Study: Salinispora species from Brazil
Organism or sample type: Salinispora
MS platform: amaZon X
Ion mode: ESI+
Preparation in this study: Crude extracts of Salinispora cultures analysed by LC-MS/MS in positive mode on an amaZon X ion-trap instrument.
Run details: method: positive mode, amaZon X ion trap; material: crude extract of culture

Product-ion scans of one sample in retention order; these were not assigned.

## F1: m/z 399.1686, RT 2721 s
strong (>30%): 240.0788 268.0569 296.0976 314.1115 369.1908 370.2132
medium (5-30%): 227.0417 232.8312 241.0849 251.0634 255.0846 267.0979 268.7432 269.0103 287.1121 297.1584 299.0462 315.1522

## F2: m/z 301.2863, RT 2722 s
strong (>30%): 245.0356
medium (5-30%): 245.2265 282.1794
weak (<5%): 281.7621

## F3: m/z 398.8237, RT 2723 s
strong (>30%): 240.0277 255.0596 268.0807 296.0867 314.1170 369.1712
medium (5-30%): 227.0231 233.1322 250.0754 251.1989 266.0230 267.0102 269.0434 286.9836 297.1332 315.1806 338.1484 368.1451

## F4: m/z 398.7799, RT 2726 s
strong (>30%): 240.0089 268.0322 296.0782 314.1393 369.1702
medium (5-30%): 227.0724 233.1085 241.0887 250.0794 267.0168 268.8716 272.0857 287.0717 297.0650 299.0943 315.2104 370.1585 381.2761

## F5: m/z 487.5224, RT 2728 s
strong (>30%): 305.1375 441.2929 469.3080 470.3375
medium (5-30%): 231.9922 276.1799 291.2129 303.0239 315.1786 316.1555 319.1527 351.1104 356.2140 399.1796 402.3843 412.2432 430.0971 471.4324

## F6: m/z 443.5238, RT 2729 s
strong (>30%): 206.0232 239.0543 261.1090 271.1400 272.1243 315.0966 331.1483 397.2906 407.2152 425.2836 426.3636
medium (5-30%): 273.0700 274.1164 299.0275 370.1585 405.2337 424.2997 439.0862

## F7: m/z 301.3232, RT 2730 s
strong (>30%): 245.0981
medium (5-30%): 245.9936 265.2720
weak (<5%): 246.2118

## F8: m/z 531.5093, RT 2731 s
strong (>30%): 349.1781 513.3678
medium (5-30%): 350.0863 359.2277 360.1724 399.3365 514.4209
weak (<5%): 254.1171 305.0553 319.2969 331.0995 347.1216 348.2751 471.2613 495.3014 496.4323 512.3352 522.9616

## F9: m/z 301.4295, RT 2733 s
strong (>30%): 244.9458 245.1251

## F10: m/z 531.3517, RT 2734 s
strong (>30%): 349.1558 513.3917
medium (5-30%): 347.2763 350.1480 359.1263 514.3737
weak (<5%): 235.0547 329.0592 360.1238 395.2106 398.3359 418.4920 456.3990 475.2527 496.2839 512.3038 516.2155 529.2735

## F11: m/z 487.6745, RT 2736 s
strong (>30%): 305.1205
medium (5-30%): 301.1512 306.0679 315.1486 319.1431 469.3333 470.3624
weak (<5%): 247.0860 291.9606 373.1487 397.3358 427.0855 443.2421 451.3206 458.7745 471.2922 478.1487 479.8047

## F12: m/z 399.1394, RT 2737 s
strong (>30%): 240.0741 268.0470 296.1184 314.0961 369.1490
medium (5-30%): 222.1480 227.1404 232.1498 233.0493 251.0232 269.0638 297.1007 315.0304 353.3356 368.2730 370.2267 371.1483 381.3426

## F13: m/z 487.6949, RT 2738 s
strong (>30%): 305.1124
medium (5-30%): 305.2551 306.1379 319.1998 443.2910 445.1242 469.2353 470.3871
weak (<5%): 205.9921 329.1794 341.2746 355.3987 470.5372

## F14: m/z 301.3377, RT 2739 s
strong (>30%): 245.0227 256.9608
medium (5-30%): 209.0849 245.2595

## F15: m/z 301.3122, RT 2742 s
strong (>30%): 244.9912

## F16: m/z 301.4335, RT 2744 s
strong (>30%): 244.9822

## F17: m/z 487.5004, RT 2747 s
strong (>30%): 305.1120 469.3065
medium (5-30%): 306.1004 315.1518 445.3091 470.3541
weak (<5%): 205.0543 215.1169 277.2026 313.3671 319.1359 333.1611 401.1171 443.2972 446.3046 451.1310 458.3365 478.7424

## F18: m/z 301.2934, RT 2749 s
strong (>30%): 240.2420 245.1140

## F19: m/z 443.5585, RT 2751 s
strong (>30%): 261.0904
medium (5-30%): 254.0231 261.9854 358.2424 385.1166 426.2111 428.2118
weak (<5%): 240.1786 271.0859 316.8673 399.1484

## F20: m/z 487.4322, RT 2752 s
strong (>30%): 305.1074 469.3178
medium (5-30%): 306.1018 324.1487 445.2333 470.2258
weak (<5%): 261.0865 289.0851 319.0749 333.1589 343.3046 371.2421 395.3680 429.3248 443.3405 458.3770 458.7662 478.2743

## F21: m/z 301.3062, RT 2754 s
strong (>30%): 244.9606 283.1864
medium (5-30%): 242.0544

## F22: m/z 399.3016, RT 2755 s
strong (>30%): 217.0627 240.0226 268.0452 269.0421 296.1313 314.0959 369.2224
medium (5-30%): 227.1006 250.0682 262.9607 275.1432 278.1398 297.0852 299.1246 368.1497 370.2673 371.2642 380.2961

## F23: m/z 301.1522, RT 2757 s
strong (>30%): 245.0090 258.9920
weak (<5%): 231.1428 283.1461

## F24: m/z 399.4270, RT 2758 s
strong (>30%): 217.0076 240.1220 268.0133 296.0933 299.1142 369.1203 370.1204
medium (5-30%): 232.9608 234.1172 241.1204 258.2882 269.1621 275.2025 314.0940 315.0817 363.1168 367.1793 380.3021

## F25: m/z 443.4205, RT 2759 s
strong (>30%): 261.0788
medium (5-30%): 262.1020 399.2128 406.2422 409.2729 425.2779 435.2617
weak (<5%): 202.8665 210.0547 214.9917 272.1515 307.1295 357.2120 426.2418

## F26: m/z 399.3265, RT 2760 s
strong (>30%): 217.0233 240.0627 240.9960 267.0898 268.0689 296.0686 299.1241 314.0880 369.2785
medium (5-30%): 250.1409 268.9952 293.0856 297.1309 315.0251 327.2108 345.2425 351.1808 370.2341

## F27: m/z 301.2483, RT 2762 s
strong (>30%): 213.1166 241.3344 245.0857 282.3667 283.1484

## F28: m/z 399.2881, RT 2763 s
strong (>30%): 240.0627 268.0698 269.0560 275.1700 296.1327 314.0663 369.1259 370.2640
medium (5-30%): 217.1247 233.0042 241.1186 250.1035 268.3009 299.1202 311.3022 327.2106 366.3008 381.2533

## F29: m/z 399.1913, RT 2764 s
strong (>30%): 217.0896 240.0674 268.0545 272.1056 296.1158 314.1259 369.1122 370.2958 380.2651
medium (5-30%): 241.0382 251.0542 269.0976 275.1170 296.8625 297.0997 299.0855 366.3171 371.2098

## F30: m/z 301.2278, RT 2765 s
strong (>30%): 245.0663
medium (5-30%): 212.1460 283.0862

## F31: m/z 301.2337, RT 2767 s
strong (>30%): 245.0426
medium (5-30%): 244.0855 283.1171

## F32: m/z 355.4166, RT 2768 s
strong (>30%): 242.1755 337.1942
medium (5-30%): 218.9923 233.0231 253.1142 309.0231 310.2102 311.1463

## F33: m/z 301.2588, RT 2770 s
strong (>30%): 213.0546 244.9653 245.1575

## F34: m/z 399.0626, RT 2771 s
strong (>30%): 217.0539 240.0615 268.0426 296.0583 314.1254 369.1234
medium (5-30%): 224.0033 242.0856 250.0644 255.1554 256.0550 269.0284 297.1339 299.1042 301.1795 315.0543 351.1796 380.3357

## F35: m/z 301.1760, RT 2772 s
strong (>30%): 245.0309 245.9921

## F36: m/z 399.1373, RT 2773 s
strong (>30%): 268.0315 296.1111 299.1880 314.0720 369.1812
medium (5-30%): 212.1166 213.1481 216.9893 240.0412 240.9921 252.0259 268.9888 270.1196 293.1483 297.0168 314.2089 315.1710 366.3982

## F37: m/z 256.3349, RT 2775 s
strong (>30%): 237.0533

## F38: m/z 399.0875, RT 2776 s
strong (>30%): 240.0140 268.0700 296.1057 314.1059 369.1678
medium (5-30%): 216.9678 226.0544 250.1165 269.0219 292.1485 297.0736 299.1099 315.1436 370.2126 380.2358 381.3047 383.2733
weak (<5%): 355.1796

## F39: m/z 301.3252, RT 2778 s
strong (>30%): 244.8985 245.1221

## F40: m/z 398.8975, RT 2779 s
strong (>30%): 240.0680 268.0677 296.0967 314.0833 369.1418
medium (5-30%): 217.0351 226.0236 257.2024 268.9839 286.0236 297.1518 297.3485 299.1461 310.3357 315.0919 366.2956 370.2433 381.2031

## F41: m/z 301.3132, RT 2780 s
strong (>30%): 245.1221
medium (5-30%): 283.1458

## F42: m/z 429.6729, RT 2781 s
strong (>30%): 261.0464 301.0949 317.1644 329.1937 408.2497 408.7687 411.2440
medium (5-30%): 219.0858 258.9920 263.0557 273.0988 302.1171 303.1167 318.0549 328.2731 350.2440 371.1458 393.1219

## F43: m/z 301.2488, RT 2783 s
strong (>30%): 245.0005 283.1573
medium (5-30%): 213.1159

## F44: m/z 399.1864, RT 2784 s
strong (>30%): 217.0481 240.0554 268.0615 296.0826 314.0893 369.1969
medium (5-30%): 218.0236 241.0624 249.9807 267.0515 269.0542 273.1169 278.0232 313.1172 315.0229 368.0860 380.2394 381.2808

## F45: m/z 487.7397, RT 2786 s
strong (>30%): 305.1334 469.2560
medium (5-30%): 275.0236 291.1171 301.1173 306.0838 311.2105 319.1552 333.1425 355.3359 401.0547 450.3359 451.3546 470.2222 470.4330
weak (<5%): 260.0854 299.3044 445.2232

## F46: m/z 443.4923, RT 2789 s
strong (>30%): 261.1106 425.2639
medium (5-30%): 207.2104 243.9922 262.1111 288.1480 311.0544 318.0190 397.3054 405.3298 407.3202 424.3048
weak (<5%): 205.0218 276.1162 327.1328 345.1786 426.3047

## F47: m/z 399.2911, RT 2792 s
strong (>30%): 240.0845 268.0834 269.0833 296.1075 314.0964
medium (5-30%): 216.2421 217.1082 240.9882 243.0858 249.9870 267.8928 297.0785 302.0234 363.2474 369.2967 370.2271 371.1440 383.9614

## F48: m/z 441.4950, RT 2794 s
strong (>30%): 267.1485 269.1794 315.1656 329.2402 423.3449 432.2420
medium (5-30%): 256.0865 288.0534 335.1168 337.1793 383.8985 395.2421 396.1791 413.3354 424.3039 425.2736
weak (<5%): 284.1742

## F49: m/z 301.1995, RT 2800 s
strong (>30%): 244.9609 258.9921

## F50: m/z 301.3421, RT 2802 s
strong (>30%): 301.0200

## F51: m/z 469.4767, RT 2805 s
strong (>30%): 313.1292 325.1641 343.2462 451.2855
medium (5-30%): 245.1483 268.1481 283.0780 284.1096 298.2424 299.0911 300.1141 314.0688 326.1769 356.9922 433.1550 452.3486
weak (<5%): 316.3677 341.2104

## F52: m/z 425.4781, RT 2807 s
strong (>30%): 313.1461
medium (5-30%): 314.1633 365.1938
weak (<5%): 281.1605 366.1256

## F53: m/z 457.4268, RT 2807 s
strong (>30%): 313.1277 369.2214 411.3395 412.2772
medium (5-30%): 261.0671 288.0767 289.0964 314.2009 315.1471 330.3045 367.2106 383.2737 389.2368 396.3986 401.2109 419.2112 429.4052 439.4505

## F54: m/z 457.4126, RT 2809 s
strong (>30%): 313.1346 369.2026 411.2617
medium (5-30%): 217.0551 218.9917 257.2732 269.0860 271.1483 291.0232 300.2731 370.2654 373.3358 383.1790 389.2421 399.1190 404.0233 412.2945 439.3364

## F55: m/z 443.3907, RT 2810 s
strong (>30%): 261.0871
medium (5-30%): 229.0855 262.1137 278.1483 285.0857 288.0402 295.2421 307.0232 325.3357 382.1485 388.1169 399.2834 400.0553 405.2732 425.2348 426.2452
weak (<5%): 202.9608 374.8044

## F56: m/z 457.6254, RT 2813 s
strong (>30%): 313.1449 369.2512 411.3013
medium (5-30%): 221.2110 261.0880 287.9881 304.0545 314.0985 343.3669 351.1837 351.6794 363.3567 386.3047 412.3395 414.3244 429.3536 441.2586 447.2735

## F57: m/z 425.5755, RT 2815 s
strong (>30%): 313.1109 365.2050
medium (5-30%): 314.1486 407.2241 408.3522
weak (<5%): 201.0233 234.9996 277.1481 281.1864 328.0649 366.1411 388.2483

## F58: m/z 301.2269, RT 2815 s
strong (>30%): 240.2734 244.9608 280.2732
medium (5-30%): 224.1146

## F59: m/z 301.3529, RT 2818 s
strong (>30%): 245.0307
medium (5-30%): 232.9907

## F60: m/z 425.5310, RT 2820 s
strong (>30%): 313.1276
medium (5-30%): 281.1156 314.1670 365.1575 393.3052
weak (<5%): 282.1479 309.1794 408.3370

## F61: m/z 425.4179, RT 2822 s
strong (>30%): 313.1415
medium (5-30%): 281.1342 314.1213 365.1513
weak (<5%): 341.2416 365.4015 366.0228 369.0218

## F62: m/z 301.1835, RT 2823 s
strong (>30%): 244.9159
medium (5-30%): 245.1074

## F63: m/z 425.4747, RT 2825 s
strong (>30%): 313.1326 365.1436
medium (5-30%): 213.0855 281.2002 282.1097 365.3256 366.1460 408.3945
weak (<5%): 238.9663 314.0031 389.3985 406.3485 407.3367

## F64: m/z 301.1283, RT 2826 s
strong (>30%): 244.1478 282.8668

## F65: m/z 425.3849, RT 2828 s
strong (>30%): 313.1239 365.1549
medium (5-30%): 239.1612 279.0856 281.1232 299.1614 309.1027 365.2905 366.0887 382.2974 407.3100
weak (<5%): 254.9611 257.1479 258.2415 275.1479 296.0846 369.1741 406.2421

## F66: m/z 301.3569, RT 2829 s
strong (>30%): 245.0800
medium (5-30%): 236.2086

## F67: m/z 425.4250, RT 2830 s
strong (>30%): 313.1433 365.1940
medium (5-30%): 239.0595 281.1655 299.2109 314.1550 323.2408 366.2363 407.1062 421.9608
weak (<5%): 206.9925 212.9912 251.0852 277.2717 278.2106 363.3679 406.4610 407.4936

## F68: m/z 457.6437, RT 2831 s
strong (>30%): 313.1534 369.2032 441.2566 449.2773
medium (5-30%): 210.0547 293.1174 308.8355 315.2070 329.2734 345.1481 351.2819 382.2736 411.2350 419.2674 420.3317 439.1551 439.4063 449.8763

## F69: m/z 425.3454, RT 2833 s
strong (>30%): 313.1593 365.1958
medium (5-30%): 206.9923 239.0886 241.0627 281.0605 281.2827 314.1123 364.2421 366.1838 369.0770 395.1815 396.9974 407.3281 408.1794
weak (<5%): 255.0545 268.2106 296.1173

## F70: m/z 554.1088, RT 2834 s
strong (>30%): 419.2836 503.3558 503.8241 517.3016
medium (5-30%): 371.1637 417.2227 420.2794 425.1646 493.3254 502.8172 504.3511 510.3607 510.7739 535.4028 543.9130 544.3488 550.5862 551.3833

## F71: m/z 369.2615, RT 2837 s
strong (>30%): 324.2375 351.2285
medium (5-30%): 213.0848 232.1168 251.9597 264.2106 295.1793 312.1364 313.2430 322.2734 326.0854 327.1792 341.3119 350.2885
weak (<5%): 250.2174 333.2702 352.2092 359.2112

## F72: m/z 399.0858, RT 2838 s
strong (>30%): 240.0909 268.0570 296.0787 314.0930 369.1889
medium (5-30%): 201.0163 217.0139 233.1401 241.0568 269.0260 271.0805 298.2787 299.1534 302.3046 315.1268 368.2435 370.1325 380.3033

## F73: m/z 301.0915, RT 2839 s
strong (>30%): 245.0415 247.3043 282.2733

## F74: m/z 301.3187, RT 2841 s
strong (>30%): 244.9745 265.3047
